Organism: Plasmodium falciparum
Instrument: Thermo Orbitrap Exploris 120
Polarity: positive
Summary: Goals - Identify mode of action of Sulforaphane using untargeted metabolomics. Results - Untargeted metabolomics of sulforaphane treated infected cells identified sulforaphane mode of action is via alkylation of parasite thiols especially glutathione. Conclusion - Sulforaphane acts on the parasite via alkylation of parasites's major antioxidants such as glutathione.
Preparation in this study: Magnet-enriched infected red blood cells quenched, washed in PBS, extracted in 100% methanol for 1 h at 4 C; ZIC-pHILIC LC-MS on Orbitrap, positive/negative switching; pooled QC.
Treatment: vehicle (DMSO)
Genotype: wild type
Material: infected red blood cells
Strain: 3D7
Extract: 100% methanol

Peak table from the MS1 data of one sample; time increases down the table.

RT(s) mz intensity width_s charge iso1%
701 333.151 3.1e5 30 - -
701 172.097 2.4e5 14 - -
701 472.357 2.3e5 56 - -
702 231.090 1.3e6 6 - -
702 265.886 7.1e5 24 - -
702 330.073 5.2e5 25 - -
702 199.181 4.8e5 57 - -
702 177.025 4.2e5 10 - -
702 520.179 4.0e5 12 - -
702 229.182 3.4e5 5 - -
702 309.129 3.1e5 29 - -
702 481.108 2.8e5 7 - -
702 369.225 2.7e5 23 - -
702 476.297 2.6e5 10 - -
702 472.377 2.3e5 8 - -
703 349.265 1.5e6 43 - -
703 341.764 1.4e6 51 - -
703 414.164 1.1e6 11 1 18
703 227.677 1.0e6 46 - -
703 359.156 8.8e5 12 - -
703 340.246 7.9e5 20 2 44
703 441.175 6.9e5 9 - -
703 231.108 5.4e5 15 - -
703 233.105 4.3e5 9 - -
703 231.084 3.8e5 6 - -
703 330.239 3.3e5 15 - -
703 146.081 2.6e5 47 - -
703 299.221 2.4e5 33 - -
704 231.104 9.0e5 14 - -
704 453.323 8.2e5 56 1 23
704 155.043 8.2e5 13 - -
704 457.266 4.9e5 11 - -
704 216.063 2.5e5 11 - -
705 724.570 1.7e6 33 - -
705 418.291 8.1e5 28 - -
705 475.873 4.0e5 13 - -
705 348.773 3.2e5 42 - -
705 454.848 2.9e5 26 - -
705 433.310 2.6e5 36 - -
706 232.095 1.3e6 13 - -
706 616.177 1.3e6 28 - -
706 413.288 7.5e5 18 - -
706 185.116 7.2e5 14 - -
706 253.080 7.1e5 11 - -
706 276.728 4.4e5 24 - -
706 227.168 4.1e5 19 - -
706 70.064 3.4e5 15 - -
706 526.372 3.2e5 12 2 51
706 279.093 3.0e5 64 - -
706 687.201 2.7e5 64 - -
706 207.124 2.4e5 30 - -
706 369.239 2.3e5 22 - -
707 166.089 2.5e6 5 - -
707 205.082 3.7e5 11 - -
707 149.128 3.3e5 55 - -
707 213.048 3.3e5 13 - -
707 726.576 2.4e5 22 - -
708 191.066 1.0e6 12 - -
708 499.405 9.6e5 29 - -
708 372.117 4.1e5 8 - -
708 198.149 2.5e5 40 - -
709 231.105 1.3e6 13 - -
709 453.364 9.0e5 45 - -
709 340.273 7.0e5 27 - -
709 341.218 5.6e5 24 - -
709 617.180 4.9e5 30 - -
709 679.550 4.6e5 23 - -
709 429.112 4.4e5 14 - -
709 227.183 3.9e5 21 - -
709 422.172 3.2e5 25 - -
709 229.182 3.0e5 29 - -
709 347.167 2.9e5 6 - -
709 342.265 2.6e5 25 - -
710 235.092 4.2e5 15 - -
710 70.065 2.3e5 25 - -
710 112.087 8.4e5 31 - -
710 394.099 2.7e5 7 - -
711 166.089 2.4e6 52 - -
711 89.071 1.3e6 27 - -
711 72.044 5.0e5 52 - -
711 257.153 2.9e5 32 - -
712 272.233 7.1e5 24 - -
712 424.065 6.2e5 9 - -
712 410.769 5.1e5 15 2 44
712 353.114 4.8e5 11 - -
712 497.337 3.6e5 49 - -
713 283.046 1.7e6 10 - -
713 725.573 7.5e5 34 - -
713 446.047 5.1e5 9 - -
713 475.203 3.8e5 11 - -
713 227.168 3.1e5 11 - -
713 412.797 2.7e5 42 - -
713 565.083 2.6e5 7 - -
713 238.099 2.5e5 28 - -
714 275.172 3.8e5 12 - -
714 215.175 3.4e5 84 - -
714 348.991 3.4e5 8 - -
714 213.095 3.2e5 18 - -
714 468.029 2.8e5 10 - -
715 305.027 1.1e6 11 - -
715 164.008 8.8e5 15 - -
715 327.009 8.0e5 13 - -
715 495.260 4.9e5 11 - -
715 435.329 2.5e5 8 - -
717 542.221 5.9e5 13 1 32
717 303.178 3.8e5 10 - -
717 100.076 3.3e5 74 - -
717 319.272 2.9e5 23 - -
717 423.183 2.8e5 21 - -
717 348.257 2.8e5 44 - -
718 453.327 7.3e5 37 - -
718 621.384 2.9e5 21 - -
718 783.572 2.3e5 18 - -
719 319.072 1.8e6 13 1 11
719 610.233 7.5e5 8 1 41
719 198.085 6.7e5 7 - -
719 352.701 3.6e5 15 - -
719 146.165 3.6e5 20 - -
719 340.774 2.5e5 14 - -
719 360.140 2.4e5 16 - -
720 122.081 1.9e6 9 - -
720 395.215 1.7e6 22 1 20
720 521.163 1.6e6 6 1 18
720 445.165 1.0e6 9 1 16
720 597.161 5.5e5 5 - -
720 250.051 5.4e5 11 - -
720 333.169 5.4e5 13 - -
720 207.972 4.5e5 9 - -
720 89.107 3.9e5 20 - -
720 686.230 2.7e5 9 - -
720 446.323 2.7e5 35 - -
721 310.075 2.5e6 8 - -
721 185.990 6.5e5 13 - -
721 340.246 6.2e5 37 2 43
721 250.093 5.6e5 11 - -
721 340.249 4.9e5 22 2 55
722 76.039 6.6e5 15 - -
722 298.097 4.4e5 15 - -
722 285.145 4.4e5 6 - -
722 341.054 3.7e5 12 - -
722 212.103 2.3e5 16 - -
722 502.251 2.1e6 11 1 23
722 305.949 2.4e5 5 - -
723 89.071 1.4e6 37 - -
723 159.076 6.3e5 11 - -
723 212.088 3.5e5 9 - -
723 283.967 2.9e5 8 - -
724 432.307 1.0e6 37 - -
724 248.088 3.3e5 12 - -
724 428.276 2.9e5 36 - -
724 760.424 2.4e5 8 - -
725 389.132 8.4e5 14 - -
725 318.203 4.7e5 15 - -
725 227.183 3.7e5 28 - -
725 679.550 3.7e5 10 - -
725 453.317 3.4e5 32 - -
725 362.156 3.0e5 12 - -
725 213.095 2.9e5 6 - -
725 340.775 2.6e5 15 - -
725 679.463 2.5e5 15 - -
725 243.170 2.5e5 65 - -
725 310.087 2.4e5 12 - -
726 841.392 3.2e5 8 - -
726 88.039 3.2e5 9 - -
726 118.061 2.4e5 10 - -
726 841.112 2.3e5 16 - -
727 192.032 3.5e5 13 - -
727 390.042 2.8e5 11 - -
727 221.077 2.3e5 8 - -
728 296.029 3.5e5 12 - -
728 460.825 2.9e5 7 - -
729 324.059 7.9e5 14 - -
729 346.041 3.2e5 16 - -
729 841.278 3.2e5 4 - -
729 721.336 3.1e5 8 - -
729 350.049 3.0e5 8 - -
730 276.196 1.3e6 60 - -
730 340.273 5.9e5 26 - -
730 436.879 4.2e5 10 - -
730 227.183 3.3e5 7 - -
730 438.842 3.0e5 8 - -
731 270.083 9.1e5 15 - -
731 338.902 4.6e5 9 - -
731 757.253 4.4e5 8 - -
731 529.985 3.5e5 16 - -
731 283.019 2.5e5 17 - -
732 508.003 1.8e6 13 1 10
732 654.815 2.9e5 9 - -
732 469.050 2.9e5 13 - -
732 348.140 1.1e6 12 1 19
732 262.140 8.6e5 11 - -
732 556.838 3.5e5 14 - -
732 136.062 3.1e5 25 - -
732 277.199 2.7e5 52 - -
733 240.925 7.2e5 15 - -
733 676.797 3.4e5 10 - -
733 130.097 3.3e5 41 - -
733 774.774 2.3e5 9 - -
734 458.861 8.2e5 10 - -
734 360.884 7.7e5 12 - -
735 234.145 5.3e5 13 - -
735 796.756 2.7e5 5 - -
736 480.843 1.1e6 8 - -
736 600.802 9.7e5 8 - -
736 578.820 5.3e5 10 - -
736 698.779 4.5e5 6 - -
736 818.738 2.9e5 8 - -
737 142.948 2.0e6 17 - -
737 382.866 1.8e6 9 - -
737 502.825 8.1e5 6 - -
737 720.761 3.5e5 5 - -
738 395.215 2.3e6 12 1 22
738 744.083 2.1e6 15 1 26
738 74.096 1.9e6 77 - -
738 464.335 1.7e6 27 - -
738 622.784 6.3e5 8 - -
738 621.384 5.0e5 15 - -
738 742.742 3.8e5 5 - -
738 524.807 3.3e5 6 - -
738 143.154 2.4e5 48 - -
739 144.982 1.8e6 45 - -
739 644.766 3.2e5 5 - -
739 229.182 2.7e5 24 - -
739 206.055 2.5e5 16 - -
740 399.145 2.2e6 5 - -
740 284.889 9.0e5 9 - -
740 372.545 8.7e5 11 - -
740 284.172 8.6e5 9 - -
740 404.848 5.7e5 6 - -
740 796.948 3.1e5 8 - -
740 546.788 2.6e5 5 - -
741 306.871 8.9e5 7 - -
741 426.830 4.6e5 6 - -
741 448.812 3.8e5 5 - -
741 164.930 1.2e6 17 - -
741 343.706 5.6e5 13 2 53
741 304.162 4.3e5 16 - -
741 328.853 3.9e5 7 - -
741 204.922 3.0e5 20 - -
741 766.065 2.8e5 11 - -
742 276.155 2.9e5 16 - -
742 412.835 2.6e5 8 - -
742 405.200 2.5e5 18 - -
744 186.912 1.4e6 19 - -
744 226.904 1.3e6 18 - -
744 464.836 9.1e5 22 2 33
744 460.841 3.0e5 15 - -
745 77.944 1.4e6 87 - -
745 130.159 5.6e5 64 - -
745 78.056 5.3e5 87 - -
745 360.256 4.6e5 21 - -
745 332.869 4.4e5 14 - -
745 352.755 4.0e5 17 - -
745 422.036 3.4e5 10 - -
745 482.823 2.9e5 12 - -
745 690.806 2.7e5 11 - -
745 544.824 2.3e5 14 - -
746 266.897 1.0e6 13 - -
746 589.045 4.9e5 13 - -
746 584.089 4.9e5 12 - -
746 405.009 4.7e5 12 - -
746 635.399 4.2e5 89 - -
746 204.134 3.5e5 13 - -
749 475.827 6.7e5 91 - -
749 215.114 2.7e5 13 - -
752 475.346 2.5e5 19 - -
752 227.183 2.5e5 43 - -
753 340.273 2.6e5 16 - -
753 279.686 1.3e6 21 2 41
755 364.065 3.1e5 12 - -
759 374.156 2.1e6 12 1 16
762 128.956 4.9e5 5 - -
764 74.096 1.6e6 7 - -
764 990.759 3.2e5 41 - -
764 948.768 2.6e5 47 - -
764 236.922 2.5e5 33 - -
765 72.081 1.3e6 18 - -
765 610.866 3.9e5 32 - -
765 424.250 2.9e5 62 - -
765 475.308 2.8e5 17 - -
766 113.107 1.9e6 7 - -
766 208.939 1.4e6 35 - -
766 613.160 1.2e6 14 1 25
767 341.885 2.4e5 31 - -
768 416.227 3.0e5 20 - -
768 635.141 2.9e5 11 - -
768 398.885 2.9e5 30 - -
768 979.768 2.3e5 31 - -
769 296.918 9.6e5 37 - -
769 314.903 5.5e5 33 - -
770 822.794 5.2e5 53 - -
770 307.083 4.4e5 10 2 25
770 275.914 3.4e5 37 - -
770 332.057 2.9e5 38 - -
771 552.811 1.2e6 47 - -
771 530.829 6.6e5 36 - -
771 636.793 4.6e5 35 - -
771 694.849 4.6e5 30 - -
771 212.033 4.5e5 27 - -
772 415.224 2.3e6 55 - -
772 592.829 7.3e5 36 - -
772 426.716 5.3e5 46 - -
772 968.778 4.4e5 49 - -
773 113.107 2.5e6 8 1 7
773 402.883 2.4e6 33 1 5
773 486.865 1.4e6 33 1 8
773 486.839 1.4e6 36 - -
773 632.848 1.1e6 33 - -
773 570.847 1.1e6 38 1 9
773 548.865 9.8e5 34 - -
773 716.830 9.1e5 32 - -
773 358.893 8.8e5 35 - -
773 676.812 6.9e5 44 - -
773 884.795 6.5e5 49 - -
773 592.804 4.9e5 28 - -
773 778.831 3.1e5 21 - -
773 782.776 3.0e5 41 - -
773 760.794 2.8e5 47 - -
773 895.785 2.5e5 34 - -
773 937.777 2.4e5 33 - -
773 926.785 2.4e5 14 - -
773 526.884 1.3e6 33 - -
773 800.812 6.9e5 38 - -
774 698.794 5.5e5 46 - -
774 479.197 2.8e5 37 2 55
775 424.865 1.9e6 35 1 7
775 250.161 7.7e5 55 - -
775 484.277 7.6e5 15 - -
776 464.883 9.1e5 38 - -
776 235.921 5.1e5 31 - -
776 658.775 4.4e5 42 - -
776 853.794 2.8e5 19 - -
777 252.928 1.3e6 36 - -
777 508.847 9.3e5 36 - -
777 420.867 2.5e5 38 - -
779 654.830 8.3e5 39 1 12
779 380.901 7.5e5 33 - -
779 723.476 4.2e5 44 - -
779 928.759 2.4e5 50 - -
780 426.215 1.2e6 47 - -
780 415.725 1.0e6 51 - -
780 614.811 5.5e5 43 - -
780 129.957 3.4e5 36 - -
780 720.775 2.7e5 30 - -
781 468.206 6.1e5 33 2 42
781 738.812 5.4e5 45 - -
781 217.104 2.9e5 57 - -
782 74.096 1.5e6 20 - -
782 811.803 2.8e5 53 - -
783 906.776 4.9e5 48 - -
783 486.317 2.7e5 6 - -
784 404.734 7.6e5 64 - -
784 261.131 2.6e5 61 - -
784 423.247 1.3e6 70 - -
784 475.348 4.0e5 50 - -
785 475.308 3.1e5 14 - -
786 404.233 1.9e6 62 - -
786 636.403 2.8e5 4 - -
787 72.081 1.4e6 14 - -
787 373.734 1.3e6 62 - -
788 203.053 3.6e5 15 - -
789 410.234 6.2e5 79 - -
792 74.096 1.7e6 6 - -
792 118.086 1.7e6 6 - -
792 362.743 1.1e6 57 - -
794 322.202 4.3e5 27 - -
794 180.105 2.6e5 31 - -
794 478.335 2.4e5 70 - -
795 74.096 1.7e6 5 - -
795 227.183 3.2e5 22 - -
797 321.700 1.2e6 27 1 10
799 118.086 1.8e6 10 - -
799 144.982 1.7e6 15 - -
799 844.776 2.4e5 56 - -
800 304.162 7.4e5 12 - -
801 352.254 2.1e6 89 - -
806 118.086 2.2e6 5 - -
807 340.246 4.5e5 20 - -
809 265.886 2.8e5 21 - -
809 475.348 2.7e5 7 - -
810 118.086 2.3e6 5 - -
810 72.081 1.8e6 25 - -
813 340.774 2.5e5 27 - -
814 375.224 3.4e5 11 - -
814 180.105 2.8e5 23 - -
815 188.115 6.3e5 13 - -
816 215.175 3.9e5 67 - -
816 276.728 3.8e5 16 - -
817 112.087 6.3e5 185 - -
817 102.128 5.2e5 32 - -
819 146.980 7.9e5 127 - -
820 75.502 2.0e6 27 - -
821 128.953 2.2e6 11 - -
821 144.982 1.9e6 38 - -
821 279.093 3.6e5 10 - -
822 72.081 2.3e6 16 - -
822 453.323 7.4e5 112 - -
823 227.168 3.8e5 39 - -
824 266.897 4.2e5 16 - -
824 310.878 3.3e5 15 - -
